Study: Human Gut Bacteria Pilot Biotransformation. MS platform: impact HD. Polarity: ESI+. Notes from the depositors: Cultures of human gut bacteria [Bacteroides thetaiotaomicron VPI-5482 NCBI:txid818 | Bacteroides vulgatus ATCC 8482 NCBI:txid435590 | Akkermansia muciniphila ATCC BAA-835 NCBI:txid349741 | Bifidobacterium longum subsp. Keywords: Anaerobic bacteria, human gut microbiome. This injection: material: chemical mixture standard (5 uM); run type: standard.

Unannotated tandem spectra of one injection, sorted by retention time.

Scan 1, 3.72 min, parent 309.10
147.01, 999 | 119.01, 234 | 148.01, 103 | 188.94, 74 | 225.07, 68 | 170.92, 66 | 152.91, 64 | 131.01, 46 | 172.92, 31 | 243.00, 31 | 91.01, 29 | 78.97, 23 | 190.94, 23 | 120.01, 23

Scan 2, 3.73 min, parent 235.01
224.98, 999 | 107.00, 677 | 78.97, 567 | 206.97, 310 | 188.96, 181 | 218.99, 178 | 180.99, 161 | 200.98, 146 | 176.95, 127 | 225.99, 111 | 182.96, 109 | 172.92, 84 | 160.97, 82 | 190.94, 75

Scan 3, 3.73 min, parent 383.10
383.10, 999 | 303.03, 103 | 368.08, 100 | 153.02, 90 | 177.02, 79 | 350.06, 73 | 351.08, 58 | 148.99, 54 | 326.06, 52 | 180.01, 51 | 349.05, 50 | 294.07, 50 | 163.00, 48 | 201.03, 47

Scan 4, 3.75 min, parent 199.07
184.04, 999 | 199.07, 930 | 185.05, 123 | 157.04, 99 | 158.04, 81 | 131.02, 74 | 182.04, 44 | 156.02, 33 | 130.03, 23 | 183.04, 15 | 128.01, 15 | 155.03, 12 | 129.02, 11 | 142.02, 11

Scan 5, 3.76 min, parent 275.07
199.07, 999 | 107.00, 228 | 243.00, 222 | 224.98, 183 | 147.01, 136 | 261.01, 123 | 78.97, 116 | 184.04, 106 | 265.00, 99 | 200.07, 79 | 206.97, 70 | 119.01, 48 | 244.00, 41 | 177.02, 38

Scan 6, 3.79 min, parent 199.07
184.04, 999 | 199.07, 896 | 185.05, 121 | 157.04, 90 | 158.04, 82 | 131.02, 76 | 107.00, 45 | 156.02, 34 | 182.04, 32 | 130.03, 16 | 183.04, 16 | 128.01, 14 | 145.04, 12 | 129.02, 11

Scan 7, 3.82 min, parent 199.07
184.04, 999 | 199.07, 896 | 185.05, 122 | 157.03, 106 | 158.04, 98 | 131.02, 91 | 182.04, 44 | 156.02, 43 | 183.04, 23 | 130.02, 18 | 128.01, 15 | 107.00, 12 | 142.02, 12 | 132.02, 11

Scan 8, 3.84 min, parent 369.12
177.02, 999 | 144.99, 602 | 116.99, 111 | 178.03, 99 | 149.02, 98 | 161.03, 87 | 285.09, 69 | 146.00, 68 | 253.07, 66 | 137.02, 29 | 151.04, 29 | 225.07, 29 | 136.01, 28 | 175.04, 20

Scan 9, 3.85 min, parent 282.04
267.04, 999 | 177.03, 916 | 144.99, 787 | 249.02, 287 | 116.99, 240 | 149.03, 162 | 253.99, 152 | 268.04, 140 | 146.00, 127 | 231.01, 123 | 78.97, 99 | 178.03, 92 | 251.01, 86 | 239.00, 84

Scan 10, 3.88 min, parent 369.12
177.02, 999 | 144.99, 645 | 178.03, 113 | 116.99, 96 | 149.02, 91 | 285.09, 84 | 146.00, 77 | 253.06, 76 | 161.03, 72 | 137.02, 33 | 225.07, 29 | 136.01, 28 | 151.04, 26 | 219.04, 15

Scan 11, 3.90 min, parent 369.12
177.02, 999 | 144.99, 632 | 178.03, 116 | 116.99, 97 | 149.02, 93 | 253.06, 81 | 161.03, 72 | 285.09, 71 | 146.00, 56 | 137.02, 33 | 151.04, 31 | 225.07, 28 | 162.03, 19 | 136.01, 18

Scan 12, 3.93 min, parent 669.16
177.02, 999 | 152.98, 433 | 219.04, 407 | 451.10, 287 | 367.11, 243 | 136.99, 225 | 285.09, 202 | 273.02, 201 | 144.99, 191 | 325.06, 182 | 178.03, 144 | 452.10, 99 | 369.12, 94 | 151.00, 93

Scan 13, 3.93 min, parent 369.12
177.02, 999 | 144.99, 643 | 116.99, 101 | 149.02, 92 | 178.03, 82 | 146.00, 75 | 285.09, 69 | 161.03, 58 | 253.06, 55 | 137.02, 27 | 225.07, 27 | 136.02, 26 | 151.04, 25 | 254.07, 24

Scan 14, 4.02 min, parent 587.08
286.03, 999 | 257.02, 782 | 303.03, 776 | 287.04, 697 | 302.03, 680 | 451.94, 447 | 587.08, 337 | 258.03, 170 | 285.02, 163 | 304.04, 131 | 273.02, 107 | 288.04, 107 | 452.94, 60 | 297.02, 44

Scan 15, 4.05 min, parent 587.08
286.03, 999 | 451.94, 922 | 302.03, 710 | 287.04, 687 | 257.02, 522 | 303.03, 517 | 587.08, 194 | 452.95, 122 | 288.04, 103 | 449.95, 99 | 285.02, 91 | 304.04, 89 | 273.02, 86 | 258.03, 72

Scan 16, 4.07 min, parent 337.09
215.96, 999 | 197.95, 812 | 101.90, 412 | 179.93, 315 | 119.92, 185 | 155.95, 93 | 137.93, 93 | 194.97, 78 | 257.96, 76 | 98.93, 71 | 147.01, 66 | 116.94, 65 | 177.03, 62 | 212.98, 59

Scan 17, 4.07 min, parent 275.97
199.07, 999 | 200.07, 135 | 184.05, 115 | 233.11, 36 | 134.88, 32 | 117.03, 26 | 152.95, 25 | 158.04, 24 | 165.90, 24 | 131.02, 20 | 218.08, 19 | 157.04, 18 | 78.97, 17 | 182.04, 16

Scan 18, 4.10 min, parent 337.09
215.96, 999 | 197.95, 774 | 101.90, 400 | 179.93, 329 | 119.92, 199 | 137.93, 117 | 194.97, 107 | 155.95, 92 | 177.02, 84 | 147.01, 74 | 176.96, 72 | 257.96, 69 | 144.99, 67 | 116.94, 66

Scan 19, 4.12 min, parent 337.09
215.96, 999 | 197.95, 865 | 179.93, 441 | 101.90, 350 | 119.92, 211 | 137.93, 131 | 194.97, 114 | 98.93, 97 | 147.01, 77 | 155.95, 67 | 144.99, 61 | 196.97, 57 | 177.03, 55 | 199.94, 54

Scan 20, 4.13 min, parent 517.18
177.02, 999 | 144.99, 417 | 381.09, 258 | 395.02, 250 | 383.10, 201 | 396.02, 142 | 377.01, 136 | 219.04, 120 | 393.00, 119 | 151.00, 103 | 137.02, 80 | 390.96, 67 | 116.99, 66 | 199.07, 64

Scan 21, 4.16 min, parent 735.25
177.02, 999 | 144.99, 132 | 178.03, 114 | 219.04, 56 | 285.09, 52 | 327.11, 42 | 367.10, 24 | 137.02, 21 | 287.04, 19 | 116.99, 17 | 517.18, 15 | 433.12, 14 | 365.13, 13 | 325.09, 12

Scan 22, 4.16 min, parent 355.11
163.01, 999 | 177.02, 923 | 137.02, 779 | 144.99, 754 | 214.94, 262 | 116.99, 222 | 161.03, 209 | 255.00, 207 | 78.97, 173 | 135.00, 162 | 211.05, 157 | 253.06, 156 | 236.99, 154 | 146.00, 139

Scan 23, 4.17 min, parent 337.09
215.96, 999 | 197.95, 845 | 101.91, 437 | 179.93, 371 | 119.92, 205 | 137.93, 131 | 177.02, 119 | 147.01, 118 | 194.97, 109 | 155.95, 97 | 98.93, 90 | 196.97, 72 | 257.96, 63 | 212.98, 59

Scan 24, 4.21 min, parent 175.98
117.46, 999 | 94.96, 696 | 108.45, 531 | 115.96, 378 | 124.97, 284 | 103.97, 251 | 85.95, 250 | 118.46, 120 | 126.46, 102 | 100.96, 78 | 99.44, 71 | 109.45, 63 | 96.46, 57 | 87.45, 55

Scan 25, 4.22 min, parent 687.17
177.02, 999 | 285.10, 762 | 369.12, 721 | 370.13, 168 | 151.04, 130 | 286.10, 121 | 245.06, 121 | 178.03, 120 | 175.05, 112 | 161.03, 95 | 151.00, 90 | 219.04, 82 | 273.02, 74 | 253.06, 57

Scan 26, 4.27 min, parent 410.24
132.06, 999 | 148.99, 200 | 193.02, 112 | 114.05, 86 | 133.07, 71 | 88.03, 42 | 410.24, 27 | 70.01, 24 | 149.99, 23 | 194.03, 12 | 215.96, 10

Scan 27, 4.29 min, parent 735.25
177.02, 999 | 144.99, 134 | 178.03, 124 | 219.04, 79 | 327.11, 37 | 285.09, 29 | 517.18, 28 | 137.02, 24 | 367.11, 18 | 243.04, 16 | 325.10, 15 | 146.00, 14 | 339.11, 14 | 116.99, 13

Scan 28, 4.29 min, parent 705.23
177.02, 999 | 147.01, 557 | 337.09, 174 | 136.94, 106 | 144.99, 102 | 219.04, 88 | 148.01, 69 | 338.10, 64 | 415.12, 57 | 297.10, 54 | 365.13, 52 | 149.02, 51 | 287.04, 45 | 178.03, 40

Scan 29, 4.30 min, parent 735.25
177.02, 999 | 144.99, 142 | 178.03, 113 | 219.04, 74 | 327.11, 34 | 367.11, 23 | 116.99, 23 | 517.19, 21 | 285.09, 21 | 137.02, 18 | 325.09, 16 | 339.11, 15 | 146.00, 14 | 243.04, 13

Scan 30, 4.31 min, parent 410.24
132.06, 999 | 148.99, 207 | 193.02, 102 | 133.07, 71 | 114.05, 67 | 215.96, 48 | 149.99, 27 | 88.03, 24 | 410.24, 20 | 197.95, 17 | 70.01, 14 | 194.02, 14 | 115.06, 11

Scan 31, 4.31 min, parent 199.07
184.04, 999 | 199.07, 875 | 158.04, 95 | 185.05, 92 | 157.04, 87 | 131.02, 74 | 182.04, 40 | 156.03, 25 | 130.03, 20 | 183.05, 19 | 105.03, 19 | 128.01, 13 | 145.04, 13 | 155.03, 11

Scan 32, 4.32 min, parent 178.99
100.96, 999 | 94.96, 355 | 117.46, 299 | 118.46, 276 | 103.97, 129 | 95.96, 126 | 109.45, 125 | 108.45, 109 | 116.96, 108 | 85.95, 89 | 119.45, 84 | 158.97, 74 | 115.96, 73 | 125.97, 71

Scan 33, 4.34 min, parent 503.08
401.08, 999 | 383.07, 536 | 402.09, 223 | 443.08, 151 | 365.06, 105 | 384.07, 93 | 385.14, 85 | 199.07, 60 | 177.02, 51 | 347.05, 49 | 367.13, 47 | 403.09, 45 | 323.05, 38 | 341.06, 33

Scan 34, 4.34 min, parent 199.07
184.04, 999 | 199.07, 927 | 131.02, 131 | 185.05, 115 | 157.04, 102 | 158.04, 91 | 182.04, 41 | 105.03, 38 | 156.02, 31 | 142.02, 24 | 130.02, 24 | 183.05, 22 | 155.03, 20 | 161.01, 13

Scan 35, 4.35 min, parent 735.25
177.02, 999 | 144.99, 156 | 178.03, 108 | 219.04, 94 | 327.11, 55 | 655.17, 32 | 401.08, 29 | 367.11, 27 | 656.17, 25 | 673.17, 25 | 383.07, 21 | 116.99, 19 | 517.18, 19 | 243.05, 18

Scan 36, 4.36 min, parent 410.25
132.06, 999 | 148.99, 183 | 215.96, 141 | 333.16, 115 | 88.03, 76 | 114.05, 66 | 197.95, 65 | 193.02, 62 | 147.01, 44 | 133.07, 41 | 212.97, 31 | 402.09, 29 | 287.10, 28 | 292.96, 28

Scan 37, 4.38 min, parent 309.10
147.01, 999 | 119.01, 262 | 188.94, 180 | 170.92, 138 | 152.91, 108 | 225.07, 89 | 148.01, 87 | 172.92, 67 | 190.93, 55 | 131.01, 52 | 91.01, 51 | 237.02, 41 | 267.04, 39 | 154.91, 38

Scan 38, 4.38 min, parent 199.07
184.04, 999 | 199.07, 899 | 157.04, 104 | 185.05, 98 | 158.04, 86 | 131.02, 80 | 182.04, 50 | 105.03, 46 | 156.02, 33 | 183.04, 20 | 159.04, 18 | 130.02, 18 | 155.03, 16 | 118.94, 16

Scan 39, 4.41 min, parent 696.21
361.09, 999 | 367.09, 906 | 367.59, 423 | 177.02, 349 | 358.09, 261 | 147.01, 200 | 527.15, 157 | 339.11, 148 | 431.10, 127 | 358.59, 121 | 368.10, 112 | 362.10, 106 | 413.08, 105 | 255.08, 89

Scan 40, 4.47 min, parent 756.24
391.11, 999 | 397.10, 654 | 177.02, 477 | 388.10, 343 | 397.60, 326 | 572.17, 174 | 388.60, 163 | 369.12, 158 | 392.11, 144 | 398.11, 106 | 572.67, 99 | 285.09, 76 | 443.10, 69 | 389.10, 65

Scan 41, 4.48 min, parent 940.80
572.17, 999 | 397.10, 909 | 572.67, 666 | 369.12, 444 | 397.60, 405 | 388.10, 402 | 177.02, 297 | 573.17, 285 | 388.60, 195 | 793.22, 188 | 775.21, 184 | 398.11, 112 | 573.67, 106 | 794.22, 101

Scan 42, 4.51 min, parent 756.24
391.11, 999 | 397.10, 693 | 177.02, 488 | 397.61, 337 | 388.10, 337 | 369.12, 205 | 388.60, 181 | 572.17, 157 | 392.11, 126 | 572.67, 125 | 398.11, 103 | 285.09, 88 | 443.09, 82 | 178.03, 59

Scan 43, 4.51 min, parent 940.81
397.10, 999 | 572.17, 980 | 572.67, 618 | 369.12, 499 | 397.61, 458 | 388.10, 399 | 177.02, 323 | 573.17, 290 | 775.21, 195 | 793.22, 193 | 388.60, 184 | 398.11, 130 | 370.13, 129 | 794.22, 111

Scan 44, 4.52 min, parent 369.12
177.02, 999 | 144.99, 652 | 161.03, 125 | 178.03, 116 | 285.09, 115 | 253.07, 115 | 116.99, 114 | 149.02, 102 | 146.00, 75 | 151.04, 46 | 225.07, 41 | 136.01, 38 | 137.02, 38 | 219.04, 29

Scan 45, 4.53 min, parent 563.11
461.11, 999 | 443.10, 516 | 560.41, 483 | 462.11, 274 | 561.42, 199 | 503.10, 195 | 444.10, 139 | 199.07, 138 | 425.08, 73 | 504.10, 72 | 521.11, 70 | 177.02, 60 | 269.02, 44 | 463.11, 38

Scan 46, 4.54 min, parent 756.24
391.11, 999 | 397.10, 902 | 177.02, 509 | 388.10, 461 | 397.61, 455 | 369.12, 243 | 572.17, 220 | 388.60, 193 | 572.67, 179 | 392.11, 163 | 398.11, 141 | 443.10, 104 | 285.09, 98 | 573.17, 72

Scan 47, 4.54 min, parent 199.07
184.05, 999 | 199.07, 938 | 157.04, 117 | 131.02, 95 | 158.04, 91 | 185.05, 86 | 182.04, 40 | 156.02, 34 | 183.04, 31 | 130.03, 23 | 105.02, 19 | 155.03, 18 | 172.06, 16 | 129.02, 15

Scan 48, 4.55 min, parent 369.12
177.02, 999 | 144.99, 643 | 161.03, 118 | 116.99, 116 | 178.03, 114 | 149.02, 110 | 253.07, 107 | 285.10, 106 | 146.00, 73 | 151.04, 47 | 225.07, 39 | 136.01, 38 | 137.02, 33 | 254.07, 26

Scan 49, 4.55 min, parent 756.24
391.11, 999 | 397.10, 901 | 177.02, 652 | 397.61, 475 | 388.10, 449 | 369.12, 249 | 388.60, 226 | 572.17, 204 | 392.11, 186 | 398.11, 177 | 572.67, 115 | 285.10, 114 | 443.10, 95 | 389.10, 82

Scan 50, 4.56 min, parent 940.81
397.10, 999 | 572.17, 852 | 572.67, 583 | 369.12, 501 | 397.61, 471 | 388.10, 438 | 177.02, 367 | 573.18, 225 | 388.60, 222 | 775.22, 205 | 793.22, 203 | 398.11, 132 | 794.23, 114 | 370.13, 95

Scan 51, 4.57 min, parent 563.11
461.11, 999 | 443.10, 463 | 560.41, 234 | 503.10, 228 | 462.11, 226 | 199.07, 143 | 444.10, 137 | 561.42, 97 | 425.08, 67 | 269.01, 57 | 426.08, 44 | 521.12, 42 | 522.11, 38 | 463.11, 37

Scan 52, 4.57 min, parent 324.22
133.03, 999 | 135.04, 795 | 105.03, 553 | 151.04, 231 | 186.90, 208 | 279.16, 102 | 134.03, 97 | 168.88, 86 | 106.03, 82 | 188.90, 63 | 255.00, 62 | 136.05, 62 | 144.99, 53 | 103.01, 51

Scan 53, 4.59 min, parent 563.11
461.11, 999 | 443.10, 578 | 462.11, 285 | 560.42, 233 | 503.10, 220 | 561.42, 130 | 199.07, 99 | 425.09, 84 | 463.11, 71 | 444.10, 64 | 504.10, 49 | 337.10, 35 | 427.08, 35 | 505.10, 35

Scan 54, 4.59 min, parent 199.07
184.04, 999 | 199.07, 848 | 185.05, 141 | 157.04, 105 | 131.02, 79 | 158.04, 70 | 182.05, 40 | 130.02, 31 | 156.02, 30 | 105.02, 28 | 172.05, 17 | 142.02, 16 | 155.03, 16 | 159.04, 15

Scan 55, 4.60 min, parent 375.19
375.19, 999 | 358.18, 845 | 343.16, 417 | 359.19, 231 | 211.05, 164 | 344.16, 105 | 319.12, 71 | 302.12, 54 | 360.18, 44 | 179.02, 40 | 195.06, 33 | 154.98, 33 | 212.06, 28 | 345.16, 27

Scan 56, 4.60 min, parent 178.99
100.96, 999 | 94.96, 184 | 118.46, 171 | 117.46, 145 | 95.96, 99 | 109.45, 80 | 108.45, 80 | 103.97, 72 | 119.45, 65 | 116.96, 58 | 85.95, 55 | 102.95, 52 | 125.97, 51 | 124.97, 45

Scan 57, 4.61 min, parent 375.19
375.19, 999 | 358.18, 849 | 343.16, 590 | 359.19, 224 | 211.05, 165 | 344.16, 133 | 319.12, 87 | 154.98, 71 | 179.02, 58 | 302.12, 57 | 345.16, 50 | 195.05, 46 | 360.18, 44 | 315.13, 31

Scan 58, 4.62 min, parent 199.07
184.04, 999 | 199.07, 822 | 157.04, 125 | 185.05, 123 | 131.02, 98 | 158.04, 91 | 156.02, 42 | 130.03, 41 | 182.04, 39 | 105.02, 38 | 183.05, 22 | 142.01, 14 | 129.02, 14 | 72.03, 13

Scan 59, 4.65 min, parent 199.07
184.04, 999 | 199.07, 841 | 185.05, 135 | 157.03, 107 | 131.02, 79 | 158.04, 62 | 182.04, 37 | 105.03, 36 | 159.04, 30 | 130.03, 29 | 129.02, 23 | 128.01, 15 | 156.02, 14 | 132.02, 13

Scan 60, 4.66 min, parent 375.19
375.19, 999 | 358.18, 873 | 343.16, 395 | 359.19, 222 | 211.05, 152 | 243.06, 113 | 134.94, 111 | 319.13, 99 | 344.17, 76 | 259.06, 67 | 197.06, 58 | 320.12, 57 | 179.02, 54 | 360.18, 54

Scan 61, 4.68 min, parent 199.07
184.04, 999 | 199.07, 962 | 185.05, 135 | 158.04, 107 | 157.04, 92 | 131.02, 75 | 182.04, 44 | 130.03, 33 | 105.03, 29 | 129.02, 24 | 156.02, 22 | 183.05, 21 | 118.94, 19 | 155.03, 14

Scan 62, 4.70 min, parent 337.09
215.96, 999 | 197.95, 962 | 101.90, 427 | 179.93, 313 | 147.01, 216 | 119.92, 202 | 194.97, 177 | 177.02, 172 | 257.13, 120 | 155.95, 114 | 144.99, 88 | 98.93, 84 | 176.96, 76 | 116.95, 75

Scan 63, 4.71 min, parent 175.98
117.46, 999 | 94.96, 741 | 108.45, 572 | 115.96, 383 | 124.97, 281 | 103.97, 263 | 85.96, 248 | 100.96, 159 | 118.46, 105 | 126.46, 85 | 99.44, 77 | 117.96, 70 | 76.95, 62 | 145.97, 54

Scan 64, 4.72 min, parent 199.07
184.04, 999 | 199.07, 881 | 157.04, 127 | 185.05, 118 | 131.02, 100 | 158.04, 69 | 182.04, 52 | 130.03, 49 | 156.02, 39 | 183.04, 25 | 105.03, 24 | 155.03, 20 | 161.01, 14 | 197.05, 11

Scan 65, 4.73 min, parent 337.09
215.96, 999 | 197.95, 879 | 101.90, 348 | 147.01, 305 | 179.93, 280 | 177.02, 241 | 119.92, 186 | 194.97, 152 | 137.93, 111 | 144.99, 106 | 176.96, 93 | 155.95, 88 | 98.93, 87 | 212.98, 82

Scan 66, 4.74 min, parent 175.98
117.46, 999 | 115.96, 697 | 124.97, 548 | 108.45, 518 | 94.96, 363 | 100.96, 174 | 145.97, 157 | 85.95, 124 | 103.97, 120 | 126.46, 119 | 118.46, 99 | 116.96, 75 | 99.44, 73 | 106.96, 60

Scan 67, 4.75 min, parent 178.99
100.96, 999 | 118.46, 142 | 94.96, 122 | 117.46, 108 | 108.45, 74 | 109.45, 72 | 116.96, 63 | 95.96, 59 | 125.97, 50 | 102.95, 49 | 103.97, 44 | 115.96, 43 | 119.45, 42 | 96.96, 41

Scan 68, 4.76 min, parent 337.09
215.96, 999 | 197.95, 860 | 179.93, 429 | 101.90, 372 | 147.01, 335 | 119.92, 193 | 177.02, 174 | 194.97, 159 | 144.99, 145 | 155.95, 138 | 98.93, 112 | 176.96, 99 | 196.97, 89 | 199.95, 86

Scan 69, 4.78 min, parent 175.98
117.46, 999 | 115.96, 702 | 124.97, 578 | 108.45, 490 | 94.96, 366 | 145.97, 169 | 100.96, 164 | 103.97, 127 | 118.46, 118 | 85.95, 111 | 126.46, 103 | 116.96, 80 | 99.44, 79 | 106.96, 60

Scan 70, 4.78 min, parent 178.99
100.96, 999 | 94.96, 155 | 118.46, 133 | 117.46, 126 | 108.45, 63 | 109.45, 63 | 103.97, 62 | 119.46, 56 | 95.96, 55 | 115.96, 48 | 102.95, 45 | 96.96, 45 | 116.96, 44 | 85.95, 38

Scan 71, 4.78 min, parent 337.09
215.96, 999 | 197.95, 873 | 179.94, 380 | 101.90, 366 | 147.01, 327 | 177.02, 236 | 98.93, 212 | 119.92, 198 | 194.97, 181 | 212.98, 178 | 144.99, 172 | 137.93, 156 | 116.94, 130 | 196.97, 115

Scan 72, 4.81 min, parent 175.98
117.46, 999 | 94.96, 629 | 108.45, 516 | 115.96, 386 | 124.97, 277 | 103.97, 244 | 85.95, 195 | 100.96, 192 | 126.47, 97 | 118.46, 93 | 99.44, 65 | 117.96, 64 | 76.95, 49 | 87.45, 48

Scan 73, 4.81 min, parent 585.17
465.16, 999 | 466.16, 246 | 447.15, 197 | 467.16, 117 | 405.15, 103 | 423.17, 99 | 525.17, 55 | 448.15, 50 | 429.14, 48 | 507.16, 41 | 451.94, 28 | 483.17, 27 | 303.14, 27 | 449.15, 26

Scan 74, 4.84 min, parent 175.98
117.46, 999 | 115.96, 712 | 124.97, 526 | 108.45, 475 | 94.96, 332 | 100.96, 182 | 145.97, 160 | 103.97, 122 | 118.46, 108 | 126.46, 101 | 85.95, 92 | 116.96, 70 | 117.96, 65 | 125.97, 65

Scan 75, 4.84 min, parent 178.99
100.96, 999 | 94.96, 147 | 117.46, 134 | 118.46, 129 | 95.96, 64 | 108.45, 64 | 115.96, 47 | 116.96, 43 | 119.45, 41 | 102.95, 41 | 103.97, 40 | 101.96, 38 | 117.96, 37 | 109.45, 36

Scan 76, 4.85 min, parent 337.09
215.96, 999 | 197.95, 814 | 101.90, 502 | 179.93, 395 | 194.97, 255 | 177.03, 245 | 147.01, 185 | 119.92, 167 | 144.99, 161 | 98.93, 130 | 155.95, 127 | 137.93, 123 | 196.97, 102 | 212.99, 95

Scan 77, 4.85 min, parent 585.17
465.16, 999 | 447.15, 465 | 466.16, 254 | 405.15, 190 | 467.16, 146 | 423.16, 132 | 448.15, 115 | 507.15, 76 | 449.15, 58 | 429.14, 53 | 451.94, 45 | 483.17, 44 | 525.17, 44 | 387.14, 26

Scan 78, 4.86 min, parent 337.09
215.96, 999 | 197.95, 527 | 179.93, 273 | 101.91, 228 | 147.01, 184 | 194.97, 156 | 98.93, 146 | 137.93, 139 | 177.02, 127 | 196.97, 121 | 144.99, 121 | 119.92, 120 | 116.94, 85 | 176.96, 80

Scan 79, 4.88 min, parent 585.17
465.16, 999 | 447.15, 768 | 466.16, 273 | 177.02, 223 | 423.16, 197 | 405.15, 179 | 448.15, 138 | 467.16, 94 | 449.15, 82 | 451.94, 72 | 429.14, 68 | 387.14, 62 | 525.16, 48 | 144.99, 44

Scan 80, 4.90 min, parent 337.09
215.96, 999 | 197.95, 743 | 179.93, 333 | 101.91, 295 | 147.01, 241 | 194.97, 241 | 119.92, 227 | 177.03, 180 | 116.94, 149 | 98.93, 138 | 144.99, 135 | 196.97, 107 | 155.95, 102 | 217.96, 87

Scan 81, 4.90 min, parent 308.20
188.94, 999 | 170.92, 803 | 152.91, 682 | 308.21, 383 | 196.07, 191 | 172.92, 185 | 190.94, 183 | 248.95, 148 | 154.91, 125 | 74.88, 86 | 206.95, 82 | 149.03, 71 | 147.01, 70 | 119.01, 66

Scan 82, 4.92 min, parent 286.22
128.07, 999 | 156.07, 448 | 152.98, 245 | 157.07, 123 | 71.99, 88 | 152.91, 60 | 115.96, 53 | 129.07, 51 | 152.02, 50

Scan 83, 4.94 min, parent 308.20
170.92, 999 | 188.94, 994 | 152.91, 876 | 190.93, 239 | 172.92, 232 | 147.01, 228 | 154.91, 200 | 206.95, 89 | 230.94, 70 | 248.95, 62 | 221.01, 61 | 74.88, 57 | 308.20, 53 | 196.07, 47

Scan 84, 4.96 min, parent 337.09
215.96, 999 | 197.95, 637 | 179.93, 365 | 101.90, 326 | 194.97, 216 | 119.92, 187 | 147.01, 141 | 98.93, 137 | 196.97, 125 | 212.98, 124 | 137.93, 111 | 337.09, 108 | 177.03, 97 | 116.95, 90

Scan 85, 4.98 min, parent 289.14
287.04, 999 | 134.94, 106 | 170.92, 90 | 188.94, 74 | 78.97, 69 | 152.96, 45 | 152.98, 43 | 135.01, 42 | 156.97, 41 | 160.99, 38 | 170.96, 37

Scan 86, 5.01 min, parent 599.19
479.18, 999 | 461.16, 433 | 480.18, 246 | 481.18, 149 | 287.04, 133 | 437.18, 114 | 462.16, 110 | 419.17, 104 | 177.02, 93 | 443.16, 89 | 288.04, 87 | 519.27, 59 | 401.16, 48 | 463.16, 42

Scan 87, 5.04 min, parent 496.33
184.04, 999 | 104.06, 257 | 496.33, 172 | 199.07, 133 | 335.18, 130 | 478.32, 130 | 124.96, 111 | 313.26, 109 | 339.17, 77 | 86.04, 65 | 337.18, 63 | 353.19, 60 | 118.04, 58 | 419.24, 58

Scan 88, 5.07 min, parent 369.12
177.02, 999 | 144.99, 487 | 116.99, 125 | 178.03, 123 | 253.06, 108 | 161.03, 78 | 146.00, 74 | 285.09, 74 | 254.07, 58 | 149.03, 48 | 219.04, 48 | 151.04, 41 | 286.09, 36 | 289.14, 33

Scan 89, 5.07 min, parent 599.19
479.18, 999 | 461.16, 568 | 480.18, 243 | 481.17, 157 | 419.17, 140 | 462.17, 117 | 437.18, 104 | 177.02, 101 | 295.12, 87 | 443.15, 78 | 287.04, 76 | 288.04, 72 | 463.16, 59 | 401.16, 53

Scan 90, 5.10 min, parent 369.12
177.02, 999 | 144.99, 605 | 253.06, 138 | 285.09, 126 | 116.99, 115 | 178.03, 115 | 161.03, 99 | 149.02, 94 | 146.00, 89 | 151.04, 47 | 142.08, 43 | 289.14, 34 | 369.42, 33 | 193.04, 32

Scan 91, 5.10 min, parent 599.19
461.16, 999 | 479.18, 881 | 419.17, 305 | 462.17, 231 | 480.18, 176 | 437.18, 149 | 481.17, 126 | 443.15, 116 | 463.16, 102 | 177.02, 101 | 287.04, 96 | 288.04, 83 | 295.11, 79 | 521.18, 78
